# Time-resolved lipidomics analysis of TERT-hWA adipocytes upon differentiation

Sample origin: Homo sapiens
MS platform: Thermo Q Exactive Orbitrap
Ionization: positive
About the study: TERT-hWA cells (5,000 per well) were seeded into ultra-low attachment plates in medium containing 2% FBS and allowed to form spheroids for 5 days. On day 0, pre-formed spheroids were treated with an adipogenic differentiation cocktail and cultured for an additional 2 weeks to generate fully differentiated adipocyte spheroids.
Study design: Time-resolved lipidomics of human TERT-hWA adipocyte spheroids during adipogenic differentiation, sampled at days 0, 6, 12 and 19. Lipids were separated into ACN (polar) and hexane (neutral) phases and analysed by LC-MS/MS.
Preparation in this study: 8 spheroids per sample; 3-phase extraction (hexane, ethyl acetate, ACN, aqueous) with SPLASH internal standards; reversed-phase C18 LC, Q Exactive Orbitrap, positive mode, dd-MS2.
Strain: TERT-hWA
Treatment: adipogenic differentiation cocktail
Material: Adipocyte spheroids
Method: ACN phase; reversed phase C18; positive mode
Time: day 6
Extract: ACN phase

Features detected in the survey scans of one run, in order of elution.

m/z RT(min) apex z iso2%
283.9731 23.26 4.9e4 - -
286.1651 23.26 4.5e4 - -
777.8132 23.31 6.7e4 - -
291.1937 23.31 5.3e4 - -
538.1466 23.31 4.5e4 - -
334.2952 23.31 4.0e4 - -
357.2037 23.35 4.6e4 - -
341.0937 23.40 5.1e4 - -
402.3582 23.44 5.0e4 - -
448.3508 23.44 4.8e4 - -
602.8507 23.44 4.6e4 - -
279.1936 23.44 4.6e4 - -
389.1121 23.44 4.1e4 - -
402.8248 23.49 6.0e4 - -
291.1568 23.57 5.8e4 - -
407.2794 23.57 4.9e4 - -
286.2743 23.57 4.8e4 - -
339.2883 23.57 4.8e4 - -
601.4722 23.57 4.8e4 - -
295.1899 23.62 4.7e4 - -
332.9157 23.62 4.6e4 - -
258.2068 23.66 5.2e4 - -
606.7876 23.66 4.9e4 - -
604.7905 23.66 4.8e4 - -
280.1756 23.66 4.6e4 - -
300.1809 23.71 6.4e4 - -
322.2955 23.71 4.9e4 - -
307.3041 23.71 4.7e4 - -
344.1858 23.71 4.7e4 - -
803.5439 23.71 4.7e4 - -
369.2976 23.71 4.6e4 - -
538.1461 23.75 5.4e4 - -
301.9881 23.79 5.9e4 - -
319.2845 23.79 5.2e4 - -
421.8887 23.79 4.9e4 - -
329.2302 23.84 4.8e4 - -
635.8800 23.84 4.3e4 - -
441.2105 23.88 5.6e4 - -
252.0506 23.88 4.8e4 - -
478.9275 23.88 4.1e4 - -
269.0745 23.93 7.0e4 - -
297.2790 23.93 4.8e4 - -
288.2171 23.97 6.6e4 - -
626.2124 23.97 6.1e4 - -
402.3582 23.97 5.5e4 - -
291.1567 23.97 5.3e4 - -
353.1939 23.97 4.9e4 - -
573.8509 24.02 1.2e5 - -
462.1470 24.02 7.7e4 - -
357.2038 24.02 5.2e4 - -
328.2482 24.02 5.1e4 - -
418.2442 24.02 4.0e4 - -
400.2974 24.06 5.9e4 - -
332.9157 24.10 5.4e4 - -
344.1859 24.10 4.8e4 - -
495.8345 24.10 4.8e4 - -
392.2287 24.15 5.4e4 - -
355.1732 24.19 4.4e4 - -
672.5261 24.24 4.5e4 - -
616.8164 24.28 9.6e4 - -
408.3326 24.28 5.3e4 - -
787.8421 24.33 5.7e4 - -
427.2461 24.33 5.1e4 - -
305.1721 24.33 4.8e4 - -
389.1124 24.33 4.6e4 - -
339.1783 24.33 4.6e4 - -
456.2303 24.37 5.7e4 - -
381.3411 24.41 6.2e4 - -
267.2685 24.41 5.4e4 - -
274.1714 24.41 5.3e4 - -
555.1772 24.41 5.1e4 - -
304.2123 24.41 4.7e4 - -
281.0999 24.41 4.1e4 - -
488.9562 24.46 7.3e4 - -
300.8958 24.46 5.2e4 - -
560.4236 24.46 5.1e4 - -
409.2719 24.46 4.4e4 - -
558.8576 24.50 1.5e5 - -
583.8798 24.50 1.3e5 - -
344.0351 24.55 5.3e4 - -
624.9310 24.55 4.6e4 - -
281.2108 24.55 4.4e4 - -
709.8258 24.59 8.4e4 - -
341.2670 24.59 4.5e4 - -
457.3504 24.59 4.5e4 - -
367.2102 24.63 5.0e4 - -
478.9273 24.63 4.9e4 - -
291.1569 24.63 4.8e4 - -
258.2068 24.63 4.3e4 - -
439.8723 24.68 6.2e4 - -
362.2272 24.68 5.2e4 - -
291.1938 24.68 5.0e4 - -
364.3057 24.68 4.4e4 - -
538.8004 24.72 5.4e4 - -
316.2121 24.72 5.4e4 - -
693.8374 24.72 4.1e4 - -
303.9851 24.77 4.7e4 - -
353.2299 24.77 4.6e4 - -
387.1359 24.77 4.4e4 - -
407.2795 24.81 5.2e4 - -
268.1545 24.81 4.6e4 - -
702.5368 24.86 6.3e4 - -
588.5529 24.86 6.0e4 - -
326.2542 24.86 5.2e4 - -
604.7904 24.86 4.5e4 - -
371.8850 24.86 4.4e4 - -
334.3317 24.94 5.8e4 - -
349.2370 24.94 5.8e4 - -
297.2791 24.94 5.2e4 - -
300.2537 24.94 4.9e4 - -
606.7877 24.94 4.8e4 - -
585.4774 24.99 5.1e4 - -
357.2037 25.03 5.6e4 - -
845.7997 25.03 4.5e4 - -
283.1754 25.08 6.3e4 - -
303.9852 25.08 5.6e4 - -
421.8889 25.08 5.1e4 - -
311.2947 25.08 4.8e4 - -
257.2113 25.08 4.7e4 - -
300.2169 25.12 6.0e4 - -
301.9882 25.12 5.2e4 - -
635.8795 25.17 4.9e4 - -
279.1938 25.17 4.6e4 - -
399.1783 25.17 4.6e4 - -
309.2837 25.21 6.3e4 - -
495.8344 25.21 6.0e4 - -
369.2978 25.21 4.4e4 - -
322.2227 25.25 5.8e4 - -
316.2121 25.25 5.4e4 - -
371.1014 25.25 5.0e4 - -
273.1390 25.25 4.8e4 - -
402.3581 25.30 5.7e4 - -
601.4720 25.34 5.5e4 - -
777.8132 25.39 6.4e4 - -
571.4352 25.39 6.1e4 - -
256.1547 25.39 5.3e4 - -
405.2640 25.39 4.7e4 - -
258.2068 25.47 5.0e4 - -
326.2544 25.56 5.4e4 - -
427.2461 25.61 5.9e4 - -
334.3318 25.61 5.0e4 - -
291.1567 25.65 4.7e4 - -
462.1470 25.70 8.2e4 - -
456.2302 25.70 5.7e4 - -
344.1857 25.70 5.3e4 - -
319.2845 25.70 5.3e4 - -
299.1849 25.70 4.9e4 - -
311.2947 25.70 4.1e4 - -
272.2587 25.74 6.3e4 - -
688.5218 25.74 5.2e4 - -
322.2956 25.74 5.1e4 - -
833.2416 25.74 4.6e4 - -
291.1938 25.78 5.5e4 - -
336.2384 25.78 4.9e4 - -
391.3113 25.78 4.1e4 - -
353.1939 25.83 6.0e4 - -
297.2790 25.83 5.3e4 - -
301.9881 25.83 5.2e4 - -
353.2300 25.83 4.7e4 - -
276.2619 25.83 4.6e4 - -
276.1446 26.05 5.9e4 - -
274.1714 26.05 5.7e4 - -
381.3412 26.05 5.0e4 - -
273.1390 26.05 5.0e4 - -
670.8380 26.10 6.0e4 - -
352.2339 26.10 4.9e4 - -
307.1891 26.10 4.4e4 - -
277.1779 26.14 7.0e4 - -
429.3194 26.14 5.2e4 - -
286.1652 26.14 5.1e4 - -
334.2952 26.18 5.9e4 - -
267.2686 26.18 4.8e4 - -
513.3716 26.23 8.1e4 - -
399.2500 26.23 6.7e4 - -
281.2109 26.23 6.0e4 - -
628.1938 26.23 5.4e4 - -
305.1720 26.23 4.9e4 - -
571.4350 26.23 4.3e4 - -
604.7904 26.27 4.7e4 - -
353.2301 26.27 4.5e4 - -
307.1519 26.27 4.5e4 - -
477.9060 26.36 5.1e4 - -
264.9100 26.36 4.7e4 - -
364.1754 26.41 4.5e4 - -
365.1938 26.45 4.6e4 - -
334.3316 26.45 4.5e4 - -
680.8670 26.54 6.6e4 - -
300.1137 26.54 5.3e4 - -
286.2743 26.54 5.0e4 - -
384.3473 26.54 4.9e4 - -
303.9851 26.58 5.3e4 - -
284.3314 26.58 5.2e4 - -
389.1123 26.58 5.1e4 - -
327.3819 26.63 5.9e4 - -
341.2673 26.63 5.7e4 - -
665.4611 26.67 7.0e4 - -
538.8004 26.67 5.9e4 - -
563.8222 26.67 5.6e4 - -
276.2618 26.67 5.0e4 - -
307.3041 26.67 4.7e4 - -
